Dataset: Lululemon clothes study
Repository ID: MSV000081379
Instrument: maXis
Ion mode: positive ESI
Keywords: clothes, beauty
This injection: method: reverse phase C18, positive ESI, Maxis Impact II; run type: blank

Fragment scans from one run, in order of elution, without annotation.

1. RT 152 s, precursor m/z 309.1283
309.1305 <100>
307.1490 <9>
307.1226 <7>
301.0903 <7>
291.0778 <8>
273.0691 <7>
267.0117 <7>
251.1234 <10>
249.0648 <7>
246.0506 <6>
237.1240 <7>
232.7924 <12>
227.1001 <7>
223.0607 <7>
204.0643 <6>
202.1089 <9>
189.1283 <8>
189.0571 <9>
187.1111 <8>
182.1149 <7>
181.0805 <7>
166.0912 <12>
165.0865 <17>
154.0241 <8>
137.0297 <7>
133.0608 <10>
111.0784 <9>
85.0659 <9>

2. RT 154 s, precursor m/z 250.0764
250.0774 <100>
237.0312 <12>
231.0174 <18>
223.0538 <14>
221.0518 <23>
219.0187 <20>
216.1173 <12>
209.0185 <18>
205.0527 <16>
203.1579 <15>
201.0072 <38>
193.0623 <30>
192.1474 <13>
189.0127 <14>
184.0578 <16>
181.0175 <12>
178.0636 <13>
170.9935 <12>
154.0489 <12>
154.0267 <13>
153.1382 <16>
139.0419 <15>
137.0367 <15>
133.0465 <13>
119.0126 <14>
115.0368 <23>
107.0519 <28>
98.9669 <12>

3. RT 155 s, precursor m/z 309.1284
309.1309 <100>
293.1443 <8>
275.1302 <9>
273.1288 <7>
271.1150 <9>
270.1191 <5>
267.1098 <6>
265.1508 <5>
245.0929 <6>
237.0293 <7>
236.0982 <8>
234.9918 <6>
226.0364 <5>
218.1482 <6>
215.1057 <5>
213.1009 <6>
196.0904 <7>
193.1593 <6>
190.0609 <8>
168.1062 <6>
155.0418 <6>
127.0723 <5>
125.0622 <6>
124.1197 <7>
123.0459 <5>
113.9641 <5>
107.0832 <6>
101.0581 <7>

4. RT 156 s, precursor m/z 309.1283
309.1302 <100>
307.2002 <6>
307.1630 <6>
307.1212 <6>
299.1350 <6>
293.1685 <5>
292.1464 <6>
289.1384 <7>
289.0984 <6>
279.1186 <5>
274.1667 <6>
272.1590 <5>
267.1816 <7>
265.0927 <5>
245.0807 <6>
241.0939 <5>
235.1233 <5>
223.0923 <8>
213.1098 <5>
193.1567 <6>
190.9984 <6>
189.0931 <5>
184.0555 <5>
175.1484 <6>
146.9235 <8>
145.1067 <7>
143.1058 <6>
129.0805 <8>

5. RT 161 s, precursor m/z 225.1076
216.0997 <32>
209.1527 <100>
209.1199 <25>
207.1332 <50>
207.0767 <30>
206.0749 <25>
191.1369 <57>
191.0706 <28>
187.0608 <24>
173.1306 <33>
167.1389 <24>
163.1366 <27>
155.0615 <26>
153.0863 <30>
149.0994 <50>
146.0549 <32>
133.0999 <56>
129.0915 <36>
127.1115 <45>
127.0736 <50>
113.0982 <35>
109.0664 <29>
107.0851 <28>
101.0600 <60>
98.9748 <33>
97.0565 <24>
93.0721 <26>
85.0660 <25>

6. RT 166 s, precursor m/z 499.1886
489.1821 <27>
465.9313 <26>
411.1548 <27>
401.1096 <25>
383.1284 <39>
356.0575 <25>
320.0479 <34>
320.0052 <30>
315.0714 <26>
309.0988 <25>
308.0249 <25>
297.1513 <26>
295.0986 <26>
281.1371 <42>
267.1551 <48>
258.1212 <30>
242.1065 <28>
207.0631 <41>
185.0782 <100>
185.0375 <29>
169.0891 <25>
167.0341 <29>
165.1401 <26>
154.0618 <26>
153.0178 <25>
151.0367 <90>
125.0602 <30>
95.0504 <36>

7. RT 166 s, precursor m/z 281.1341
281.1370 <100>
268.0908 <4>
265.1868 <5>
265.1447 <8>
263.1313 <6>
262.0988 <4>
251.1259 <7>
247.1257 <5>
245.1389 <5>
231.1068 <5>
223.0972 <6>
222.1434 <5>
221.0524 <8>
208.1763 <5>
207.1002 <8>
183.1004 <5>
181.0876 <6>
167.1447 <5>
167.0031 <5>
165.0884 <7>
151.0351 <5>
139.0378 <4>
125.0958 <5>
124.0777 <4>
121.0375 <5>
101.0663 <5>
95.0834 <6>
95.0484 <5>

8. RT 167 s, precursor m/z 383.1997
381.1911 <100>
381.1489 <62>
365.1989 <61>
364.0984 <44>
359.0773 <64>
355.1034 <59>
321.9709 <64>
309.1336 <43>
309.0391 <52>
304.0114 <64>
282.0777 <51>
267.1735 <64>
263.0540 <61>
254.1520 <62>
242.0753 <43>
237.1044 <39>
233.0789 <41>
231.0584 <48>
227.1308 <48>
223.0996 <59>
209.1169 <52>
201.1001 <41>
197.0092 <41>
181.0474 <41>
173.1319 <46>
125.0156 <56>
118.0957 <39>
75.0413 <54>

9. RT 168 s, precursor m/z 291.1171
291.1178 <100>
281.1015 <26>
271.0331 <22>
263.0536 <18>
257.1764 <22>
245.0555 <22>
237.1213 <17>
227.0945 <17>
225.1928 <17>
223.0939 <21>
205.0957 <24>
203.0191 <21>
199.9830 <18>
195.1211 <18>
189.1258 <21>
186.0465 <24>
181.0445 <19>
173.1146 <24>
165.0852 <18>
160.1240 <18>
151.0067 <19>
145.0466 <20>
137.0952 <21>
135.0787 <18>
115.0723 <19>
109.1019 <24>
102.0918 <18>
97.0664 <23>

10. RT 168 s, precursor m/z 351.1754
343.0849 <82>
333.2050 <71>
323.1579 <91>
323.0970 <68>
320.1042 <68>
319.1394 <100>
319.1003 <68>
315.1567 <79>
293.1375 <88>
291.1633 <88>
288.0691 <68>
275.1633 <74>
259.0894 <79>
258.0902 <74>
254.9803 <82>
234.1249 <68>
233.1120 <91>
231.1216 <82>
223.0438 <85>
215.0532 <85>
207.0254 <94>
205.0672 <94>
203.0304 <71>
201.1139 <82>
153.0916 <91>
145.0970 <76>
136.9926 <71>
109.0686 <71>

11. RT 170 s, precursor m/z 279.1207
275.1173 <62>
270.1170 <53>
268.0874 <69>
261.1158 <66>
258.0860 <93>
245.0807 <50>
240.0778 <62>
237.0977 <47>
236.0770 <83>
233.0949 <72>
232.0857 <67>
228.0742 <66>
219.1232 <47>
218.1220 <53>
213.0169 <66>
211.0736 <62>
189.0658 <48>
181.0420 <55>
158.9989 <64>
155.0569 <50>
141.0927 <57>
137.0674 <53>
127.0321 <60>
123.0461 <100>
119.0867 <47>
113.0611 <93>
113.0413 <53>
107.0751 <57>

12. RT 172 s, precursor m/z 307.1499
307.1497 <100>
289.2732 <9>
289.1682 <10>
289.1440 <8>
287.1263 <9>
277.0192 <10>
265.0401 <8>
262.1206 <10>
248.2045 <9>
239.0434 <10>
237.9650 <9>
237.0244 <9>
234.1536 <10>
233.1055 <8>
223.0489 <12>
222.1516 <8>
208.0923 <8>
197.0953 <9>
185.1184 <9>
183.1214 <8>
181.0473 <18>
166.0954 <10>
153.0463 <9>
151.0726 <8>
147.0536 <9>
125.0553 <9>
109.0310 <11>
93.0704 <9>

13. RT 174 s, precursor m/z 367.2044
365.2695 <88>
365.1971 <95>
365.1532 <63>
354.1166 <72>
350.1740 <100>
349.1624 <98>
349.0048 <65>
343.1071 <67>
335.1089 <98>
314.0793 <67>
305.1649 <72>
292.1700 <67>
281.0715 <65>
250.0657 <86>
247.0297 <70>
241.0350 <63>
236.1374 <74>
223.0998 <72>
217.0495 <72>
207.1072 <88>
189.0903 <77>
183.0975 <77>
163.0641 <67>
157.1243 <77>
151.0361 <79>
143.0342 <91>
125.0577 <72>
107.0832 <60>

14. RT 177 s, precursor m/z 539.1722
537.2453 <22>
537.1818 <20>
458.1950 <23>
390.1210 <18>
375.1428 <40>
349.1647 <21>
343.0996 <27>
337.1071 <35>
311.1146 <22>
294.1424 <22>
283.1519 <18>
279.1283 <25>
277.1190 <19>
270.1453 <19>
267.1554 <46>
261.1070 <35>
252.0947 <23>
243.0612 <18>
241.1030 <23>
219.1405 <20>
199.0997 <20>
197.0817 <34>
182.0507 <23>
181.0507 <100>
181.0069 <20>
178.0824 <20>
165.0911 <18>
158.0743 <21>

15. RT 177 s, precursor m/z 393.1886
393.1918 <66>
357.0682 <26>
334.1362 <28>
329.1472 <27>
306.1049 <28>
288.1907 <25>
267.1065 <24>
261.1610 <27>
260.1469 <47>
244.1056 <26>
241.0783 <29>
236.0798 <27>
221.1189 <34>
220.1056 <44>
219.0967 <31>
195.1016 <26>
194.0876 <41>
193.0862 <48>
189.1313 <31>
189.0464 <27>
183.1013 <40>
178.1010 <24>
177.0896 <100>
162.1286 <24>
160.0635 <26>
151.0777 <25>
133.0679 <28>
127.1195 <28>

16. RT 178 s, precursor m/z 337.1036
337.1017 <100>
335.1815 <57>
329.1352 <43>
325.1406 <41>
319.1927 <39>
302.1458 <40>
301.1703 <39>
293.0659 <50>
287.0391 <39>
283.1352 <47>
277.1407 <37>
249.0653 <57>
247.1017 <30>
240.2441 <30>
237.1121 <40>
235.0925 <30>
223.1236 <46>
211.1287 <64>
205.0815 <36>
197.1152 <31>
197.0788 <33>
195.1044 <60>
182.1233 <49>
140.0749 <39>
137.0625 <33>
123.0835 <33>
111.0303 <37>
98.9730 <36>

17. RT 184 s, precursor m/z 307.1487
307.1523 <100>
305.1390 <10>
291.1063 <5>
289.1423 <7>
276.0729 <3>
273.0918 <4>
265.0508 <4>
263.1316 <4>
262.9701 <4>
262.1634 <5>
255.0698 <3>
255.0444 <3>
251.1507 <3>
246.0978 <3>
245.0935 <4>
236.1139 <4>
235.0871 <4>
226.0757 <4>
223.0972 <3>
218.1045 <4>
206.1041 <4>
191.0729 <3>
187.8876 <4>
164.0210 <5>
131.0725 <4>
113.0626 <4>
108.9898 <3>
107.0793 <4>

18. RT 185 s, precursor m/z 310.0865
310.0901 <100>
308.1534 <89>
293.1753 <55>
292.2009 <45>
291.1515 <37>
291.1034 <49>
280.0710 <37>
275.1966 <36>
273.0996 <40>
268.0808 <39>
265.1608 <36>
264.1138 <42>
251.0211 <36>
245.0744 <47>
224.0499 <37>
221.1174 <45>
217.0908 <56>
208.0785 <39>
205.0817 <58>
193.1208 <59>
187.0885 <40>
173.1345 <42>
132.0546 <39>
125.0267 <39>
108.0872 <42>
102.0275 <42>
97.0547 <37>
96.0528 <37>

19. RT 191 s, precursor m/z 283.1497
283.1517 <100>
267.1682 <7>
264.1462 <7>
240.1143 <8>
237.1150 <8>
232.1428 <8>
206.0521 <8>
205.1212 <7>
201.0375 <7>
199.1051 <10>
195.0876 <7>
188.1274 <8>
183.0811 <9>
182.0721 <11>
175.1498 <7>
173.0739 <12>
169.0990 <6>
165.0705 <6>
151.1118 <9>
151.0727 <8>
149.1014 <9>
147.1189 <9>
139.1124 <10>
134.0667 <8>
108.0828 <8>
107.0501 <6>
97.9631 <6>
95.0482 <11>

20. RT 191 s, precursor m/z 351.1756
351.1761 <100>
349.1955 <21>
349.1664 <39>
333.2047 <23>
333.1606 <27>
313.0775 <16>
309.0734 <16>
302.1420 <15>
294.9985 <14>
293.1752 <22>
291.1154 <15>
286.1218 <22>
276.0457 <15>
275.0573 <15>
273.0759 <14>
270.1123 <26>
258.1060 <19>
245.1925 <17>
223.1264 <17>
207.1042 <17>
207.0281 <17>
181.0470 <15>
177.0499 <15>
175.1445 <17>
167.1057 <15>
151.0360 <15>
149.1014 <16>
107.0501 <16>

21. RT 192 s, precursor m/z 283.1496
283.1529 <100>
271.0196 <13>
267.1681 <12>
267.1225 <13>
266.1449 <13>
265.1740 <11>
265.1484 <21>
249.0587 <12>
245.0614 <14>
221.1170 <13>
215.0529 <11>
191.1081 <11>
183.1053 <12>
181.1183 <16>
170.0195 <19>
168.1137 <14>
165.9774 <15>
140.0818 <16>
139.0795 <11>
131.0881 <15>
127.0677 <15>
110.0711 <16>
109.0622 <14>
108.0435 <11>
107.0789 <13>
107.0398 <11>
99.0719 <14>
98.9748 <12>

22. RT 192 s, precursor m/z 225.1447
225.1431 <100>
209.1554 <15>
209.1176 <29>
207.1457 <12>
202.0920 <18>
197.0786 <17>
195.0680 <11>
191.0613 <13>
179.1014 <12>
177.0552 <15>
172.0536 <14>
165.0397 <18>
157.1066 <15>
155.1111 <12>
151.1485 <11>
151.1104 <15>
149.0892 <16>
143.0816 <14>
137.0974 <13>
133.0977 <15>
131.0471 <16>
127.1147 <11>
127.0093 <13>
119.0831 <14>
115.0529 <12>
109.1061 <14>
107.0892 <17>
95.0850 <12>

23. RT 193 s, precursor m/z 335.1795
335.1809 <100>
333.1501 <9>
328.1528 <8>
320.2856 <8>
316.1470 <8>
307.1437 <10>
305.1297 <8>
301.1596 <8>
301.0559 <11>
298.1983 <10>
283.0679 <8>
279.1480 <8>
246.0944 <9>
236.1132 <11>
221.0755 <9>
216.0353 <13>
208.0694 <8>
202.0156 <8>
196.0957 <12>
196.0706 <8>
195.0958 <7>
191.1412 <9>
184.0686 <7>
163.0731 <8>
159.0396 <12>
139.0912 <7>
130.0890 <8>
105.0322 <10>

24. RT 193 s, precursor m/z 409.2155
409.2214 <100>
407.2006 <54>
407.1440 <28>
380.6636 <20>
380.1393 <22>
372.1905 <19>
363.1711 <22>
355.2230 <17>
335.2179 <17>
316.6677 <18>
315.0856 <19>
299.0896 <21>
267.0932 <21>
249.1467 <23>
247.1466 <17>
238.1495 <21>
231.1395 <18>
223.1709 <20>
209.0905 <21>
185.0832 <20>
173.1629 <21>
169.0834 <21>
155.0541 <18>
151.1142 <17>
131.0767 <21>
101.0579 <18>
95.0812 <23>
91.0546 <20>

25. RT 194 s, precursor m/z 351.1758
351.1776 <100>
349.1969 <27>
349.1662 <23>
320.1431 <13>
307.1124 <14>
295.1387 <12>
271.1377 <14>
267.0909 <22>
263.1632 <12>
258.1924 <12>
258.0741 <12>
257.1183 <14>
221.0785 <14>
209.1107 <12>
205.1383 <13>
203.0359 <14>
165.0551 <14>
163.1138 <12>
157.0567 <14>
155.1062 <13>
148.0721 <16>
130.0596 <16>
113.0644 <15>
108.0497 <14>
105.0669 <12>
98.9669 <12>
94.0722 <12>
91.0527 <14>

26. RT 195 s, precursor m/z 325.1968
325.1978 <100>
307.0813 <8>
303.0742 <9>
301.0753 <27>
295.1287 <10>
285.0905 <8>
238.0453 <8>
232.0460 <11>
230.0644 <8>
209.1497 <9>
209.1196 <7>
207.0741 <9>
204.0732 <9>
193.0183 <9>
189.0328 <8>
183.0598 <8>
181.0487 <51>
179.1017 <7>
178.1568 <8>
167.1393 <8>
167.1007 <9>
167.0724 <10>
163.0745 <23>
139.0703 <8>
137.0582 <17>
117.0612 <8>
105.0324 <8>
101.0502 <7>

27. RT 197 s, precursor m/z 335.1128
313.0636 <15>
291.1903 <8>
289.1008 <8>
285.0647 <19>
283.1117 <8>
283.0234 <8>
269.0511 <8>
267.0535 <25>
263.0632 <10>
249.0393 <17>
249.0023 <11>
235.0131 <10>
233.0784 <11>
231.0742 <14>
230.0698 <100>
227.1244 <8>
217.1492 <9>
215.0249 <12>
197.0126 <9>
191.0863 <10>
184.0654 <9>
178.9984 <14>
163.0758 <9>
161.0122 <8>
160.9877 <12>
142.1329 <8>
107.0316 <8>
105.0336 <34>

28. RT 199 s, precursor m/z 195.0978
195.0976 <100>
192.9821 <17>
191.0972 <17>
177.1242 <26>
177.0932 <24>
167.0697 <30>
166.0134 <27>
158.9969 <19>
151.0507 <25>
134.0091 <22>
116.9641 <27>
101.0601 <25>
100.0715 <23>
81.9578 <20>

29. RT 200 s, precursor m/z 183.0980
183.0987 <100>
175.0443 <6>
166.0953 <7>
165.1273 <6>
165.0914 <12>
160.0003 <3>
159.9726 <8>
156.1403 <5>
154.1230 <7>
151.0582 <8>
141.9523 <6>
137.1322 <12>
132.0566 <7>
127.0721 <5>
126.0393 <10>
123.0744 <2>
117.9568 <6>
111.0154 <5>
109.1038 <10>
109.0642 <8>
99.0778 <6>
95.0889 <10>

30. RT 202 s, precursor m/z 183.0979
183.0987 <100>
180.0571 <19>
179.1096 <18>
165.1258 <18>
160.9744 <15>
159.9688 <32>
155.1386 <14>
155.1126 <15>
155.0716 <14>
149.0942 <14>
147.1173 <15>
147.0815 <13>
138.1371 <14>
137.1092 <13>
130.0460 <18>
127.0790 <15>
125.0622 <18>
123.0459 <17>
122.0473 <17>
119.0887 <15>
115.9455 <15>
113.0645 <20>
100.0796 <15>
99.0482 <20>
98.9730 <13>
95.0852 <14>
87.9966 <13>
85.0679 <16>

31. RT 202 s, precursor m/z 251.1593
251.1625 <100>
247.1111 <10>
245.1054 <13>
243.1140 <11>
242.1121 <9>
235.0559 <9>
234.9460 <8>
233.1485 <9>
233.0907 <6>
233.0329 <7>
230.0541 <14>
218.0658 <10>
216.9234 <6>
213.1271 <7>
206.0637 <10>
202.0753 <10>
201.0444 <12>
200.1013 <12>
194.0544 <13>
193.0212 <11>
183.1028 <7>
125.1045 <13>
123.0835 <11>

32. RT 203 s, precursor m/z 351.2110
351.2143 <100>
349.1964 <7>
349.1664 <7>
339.1055 <3>
335.2169 <3>
334.2128 <4>
333.1936 <3>
332.1808 <3>
315.1956 <4>
307.1198 <4>
301.1877 <3>
293.1714 <5>
293.1433 <6>
254.1003 <5>
247.1362 <3>
235.0917 <8>
232.0946 <3>
225.1391 <4>
210.0826 <4>
207.1085 <3>
205.1186 <3>
201.1309 <4>
193.1207 <3>
162.0475 <3>
149.0578 <3>
113.0963 <4>
101.0602 <4>
97.0998 <4>

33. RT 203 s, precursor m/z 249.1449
249.1457 <100>
247.0861 <12>
243.0241 <5>
241.1093 <8>
237.1275 <9>
233.1577 <9>
230.9794 <12>
228.0830 <10>
219.0817 <11>
213.0400 <10>
209.0908 <6>
201.0603 <13>
188.9780 <5>
187.1020 <11>
184.0770 <9>
179.0911 <15>
179.0697 <7>
175.1395 <6>
175.0683 <8>
165.8314 <8>
165.0707 <12>
163.0759 <8>
145.1018 <9>
138.0904 <10>
137.0626 <9>
117.0676 <10>
109.1040 <8>
105.0732 <8>

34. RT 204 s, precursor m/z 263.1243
263.1241 <100>
261.1161 <14>
253.1045 <15>
246.0823 <18>
245.1398 <18>
235.0843 <12>
227.1636 <13>
209.1512 <13>
207.0567 <16>
205.1215 <17>
198.0362 <17>
194.0877 <13>
191.1167 <20>
187.1510 <15>
180.0758 <16>
178.0824 <20>
174.0737 <16>
172.9929 <13>
163.1115 <16>
162.0627 <17>
161.1387 <12>
157.0994 <17>
154.0689 <18>
149.0943 <14>
125.0978 <12>
123.0460 <18>
113.0582 <18>
84.9596 <15>

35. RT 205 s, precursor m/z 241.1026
241.1056 <100>
234.0827 <11>
231.1274 <9>
223.1629 <7>
223.1264 <7>
219.0784 <12>
218.0950 <7>
217.1197 <7>
207.1025 <7>
205.1667 <8>
203.0841 <11>
189.0845 <11>
183.1350 <8>
181.1220 <7>
180.0702 <9>
179.1308 <8>
173.0791 <10>
173.0581 <8>
165.1318 <18>
165.0986 <6>
163.1112 <7>
141.1279 <7>
138.0691 <7>
137.1323 <8>
123.0701 <9>
113.0580 <7>
107.0872 <8>
101.0520 <8>

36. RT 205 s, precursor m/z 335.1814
335.1836 <100>
333.1596 <27>
333.0591 <81>
317.1286 <21>
301.1355 <19>
300.0858 <23>
299.1826 <19>
279.1613 <23>
275.1662 <34>
240.0865 <18>
239.0913 <21>
239.0827 <18>
225.1687 <21>
209.0905 <25>
204.0878 <27>
201.0572 <21>
197.0814 <18>
186.0598 <18>
175.0707 <19>
173.1131 <18>
172.0928 <17>
167.0686 <18>
154.1330 <20>
153.0741 <21>
141.0640 <19>
137.0592 <32>
129.0621 <18>
115.0828 <22>

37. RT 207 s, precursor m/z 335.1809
335.1812 <100>
333.1711 <56>
333.1490 <23>
333.0580 <27>
319.1932 <22>
305.1296 <21>
304.1251 <22>
298.0400 <20>
272.0039 <22>
232.0183 <21>
230.1172 <19>
229.1214 <20>
221.0705 <27>
219.1137 <18>
213.1093 <18>
205.0811 <19>
204.0757 <29>
187.0744 <22>
186.0598 <23>
176.0496 <23>
168.0723 <19>
165.1394 <25>
143.1102 <21>
137.0390 <20>
125.0865 <25>
115.0379 <24>
112.0670 <20>
99.0501 <18>

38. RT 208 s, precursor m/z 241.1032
241.1038 <100>
238.2292 <9>
226.0988 <11>
225.8444 <8>
225.1495 <12>
223.1394 <18>
223.0964 <8>
222.9090 <8>
222.1505 <23>
222.1011 <9>
208.0923 <10>
207.1371 <10>
207.1023 <9>
205.1300 <11>
197.1148 <12>
194.1483 <16>
171.1326 <8>
169.0289 <12>
167.0695 <10>
166.0825 <16>
154.1226 <10>
127.0721 <9>
124.0906 <12>
123.0811 <12>
119.0863 <9>
111.0783 <10>
109.0965 <10>
93.0704 <10>

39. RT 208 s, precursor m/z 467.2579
467.2633 <100>
465.2767 <24>
465.2465 <43>
464.2330 <10>
450.2581 <10>
449.2475 <15>
449.2259 <12>
433.2508 <10>
433.1193 <11>
407.2087 <10>
367.1896 <14>
365.1965 <12>
351.2175 <15>
331.6539 <12>
308.1075 <11>
291.1486 <21>
267.1566 <18>
267.1012 <14>
265.1358 <10>
251.1269 <11>
241.0840 <13>
239.1252 <15>
219.0900 <10>
215.1112 <10>
213.1034 <12>
206.0833 <12>
203.0657 <11>
190.0578 <10>

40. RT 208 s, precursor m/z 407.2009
407.2054 <100>
405.2360 <14>
405.1820 <44>
350.1658 <15>
335.1812 <14>
327.1288 <14>
320.1678 <14>
309.0791 <14>
298.2462 <18>
265.1362 <15>
259.1241 <15>
257.0446 <18>
251.1245 <21>
250.1188 <13>
249.1445 <19>
225.0998 <17>
208.0693 <13>
205.1239 <14>
203.1066 <14>
197.0589 <13>
183.1025 <24>
182.0557 <14>
181.0496 <20>
165.1343 <13>
163.0806 <13>
138.0910 <13>
127.0339 <29>
103.0577 <13>

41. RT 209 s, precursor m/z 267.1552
267.1547 <100>
255.0976 <15>
252.1006 <16>
251.1645 <15>
251.1258 <23>
249.1503 <19>
249.0397 <13>
247.1044 <15>
231.1303 <15>
224.1358 <17>
209.0644 <17>
208.1038 <14>
203.1436 <18>
199.0263 <16>
195.0901 <12>
185.1346 <15>
165.0831 <12>
156.1445 <12>
141.0923 <14>
134.0113 <14>
127.0542 <20>
121.0854 <15>
120.0903 <12>
117.0566 <13>
111.0826 <14>
109.0601 <17>
99.0838 <15>
99.0441 <14>

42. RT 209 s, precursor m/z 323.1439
323.1452 <100>
321.1700 <10>
305.1735 <17>
293.1575 <12>
267.1647 <10>
261.1864 <11>
234.1161 <10>
229.0520 <9>
225.1387 <13>
215.0528 <9>
212.0901 <17>
210.0879 <14>
209.1163 <11>
199.0797 <10>
195.1431 <11>
187.0798 <14>
182.0450 <10>
175.0364 <12>
171.1040 <9>
160.9893 <9>
133.1022 <13>
130.0958 <13>
127.0766 <11>
126.0594 <9>
123.0811 <11>
121.1007 <12>
109.0663 <21>
91.0374 <12>

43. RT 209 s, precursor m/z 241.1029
241.1064 <100>
225.1446 <14>
225.1129 <13>
223.1716 <12>
223.1367 <25>
222.1248 <13>
215.2427 <18>
208.0550 <15>
207.1311 <12>
207.0451 <17>
198.0666 <17>
196.0901 <13>
192.1087 <15>
191.1108 <15>
172.0639 <12>
167.0772 <17>
164.0561 <14>
161.0924 <12>
141.1254 <13>
139.0771 <15>
124.1195 <13>
121.1248 <12>
113.0601 <14>
113.0241 <13>
111.0805 <13>
111.0457 <21>
110.0648 <15>
109.0913 <14>

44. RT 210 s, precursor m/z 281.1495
278.9350 <65>
265.1828 <58>
265.1418 <73>
264.1493 <67>
235.0959 <77>
233.1207 <50>
232.1002 <58>
226.0989 <71>
225.0490 <48>
205.1097 <67>
200.0277 <92>
195.0874 <44>
189.1310 <44>
188.1136 <65>
187.1153 <100>
177.1293 <100>
165.0882 <92>
162.0650 <65>
159.1224 <46>
159.0897 <48>
150.0267 <56>
147.0849 <48>
139.0747 <46>
133.0425 <44>
121.0268 <65>
111.0805 <67>
109.0684 <60>
107.0497 <71>

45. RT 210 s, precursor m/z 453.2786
453.2827 <100>
451.2468 <17>
437.2163 <12>
388.2268 <14>
380.1158 <13>
351.1743 <12>
344.1808 <14>
338.1264 <12>
297.1879 <12>
291.1526 <11>
290.0798 <15>
278.1306 <11>
273.1547 <11>
267.1549 <12>
266.1533 <15>
253.1418 <17>
252.1330 <12>
248.1668 <15>
247.1232 <12>
246.1474 <12>
237.1111 <26>
207.1391 <12>
207.1110 <11>
205.1125 <12>
190.0743 <11>
181.0522 <14>
139.0724 <17>
93.0704 <11>

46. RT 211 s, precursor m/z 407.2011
407.2019 <100>
405.1894 <40>
403.2574 <16>
390.1959 <30>
389.1973 <32>
373.2368 <16>
373.2021 <17>
366.1150 <17>
354.2178 <18>
343.2215 <18>
343.1366 <16>
335.2001 <16>
307.6714 <18>
292.1190 <28>
278.0149 <16>
275.1335 <28>
266.1180 <15>
251.1282 <33>
238.0453 <25>
236.0156 <19>
226.0963 <18>
216.1410 <18>
207.1087 <16>
183.1041 <24>
181.0900 <17>
167.0672 <16>
147.1069 <18>
127.1083 <19>

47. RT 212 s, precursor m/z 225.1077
225.1108 <100>
214.0967 <18>
209.1553 <33>
207.1464 <18>
207.1059 <14>
206.0898 <24>
197.1518 <22>
191.1390 <19>
191.1114 <24>
189.0960 <16>
183.0937 <15>
182.0698 <23>
181.0742 <18>
153.0918 <22>
149.1066 <20>
149.0701 <18>
138.0882 <15>
127.1084 <21>
127.0776 <27>
125.1002 <15>
123.0771 <20>
109.1021 <24>
99.0455 <23>

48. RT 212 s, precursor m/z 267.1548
267.1584 <100>
250.1764 <8>
249.1424 <26>
249.1160 <9>
247.0904 <8>
246.0826 <7>
241.0818 <11>
237.0696 <7>
232.1768 <8>
231.1432 <14>
224.0441 <7>
223.1281 <8>
215.0710 <7>
209.1141 <8>
207.1088 <10>
179.0673 <8>
166.0959 <8>
156.0629 <9>
151.0363 <8>
149.0945 <8>
137.0604 <8>
133.0613 <9>
123.0351 <7>
99.0484 <7>
97.0666 <7>
95.0368 <7>
91.0339 <8>
85.0625 <9>

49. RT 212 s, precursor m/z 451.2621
451.2678 <100>
449.3002 <11>
449.2472 <40>
449.2152 <26>
433.2579 <20>
433.2468 <18>
431.2478 <12>
417.2001 <14>
379.2246 <11>
365.6584 <11>
331.1983 <14>
318.0309 <11>
317.1117 <12>
281.1364 <11>
278.1282 <12>
267.1559 <20>
249.1467 <18>
247.0858 <11>
246.0951 <13>
215.1061 <12>
190.0914 <12>
189.1234 <12>
186.0794 <11>
185.0864 <12>
181.0528 <12>
179.1046 <15>
161.1035 <14>
144.0460 <13>

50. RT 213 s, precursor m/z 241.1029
241.1055 <100>
234.7722 <15>
229.0744 <15>
225.0974 <24>
223.1013 <21>
219.0552 <21>
212.0790 <46>
210.0336 <20>
205.1526 <12>
205.1216 <23>
196.0292 <16>
193.0405 <14>
187.1674 <18>
187.0830 <21>
181.0901 <20>
177.0555 <23>
163.1141 <6>
159.1001 <17>
154.9849 <12>
153.1336 <16>
151.0741 <22>
149.1308 <17>
140.1433 <22>
140.0396 <15>
115.0596 <10>
111.1122 <15>
105.0344 <17>
83.0305 <8>

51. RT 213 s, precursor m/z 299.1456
299.1467 <100>
297.2539 <13>
297.1646 <10>
270.1684 <11>
247.1708 <13>
247.0800 <15>
231.0158 <9>
212.0906 <12>
205.0531 <11>
203.0901 <13>
203.0618 <11>
193.1069 <10>
193.0460 <10>
185.0808 <10>
177.0847 <9>
172.0748 <9>
167.1034 <9>
166.0624 <10>
163.1090 <9>
163.0734 <10>
161.0933 <11>
137.0906 <9>
133.1025 <10>
128.9810 <10>
109.1332 <11>
99.0436 <9>
95.0425 <12>
93.0629 <11>
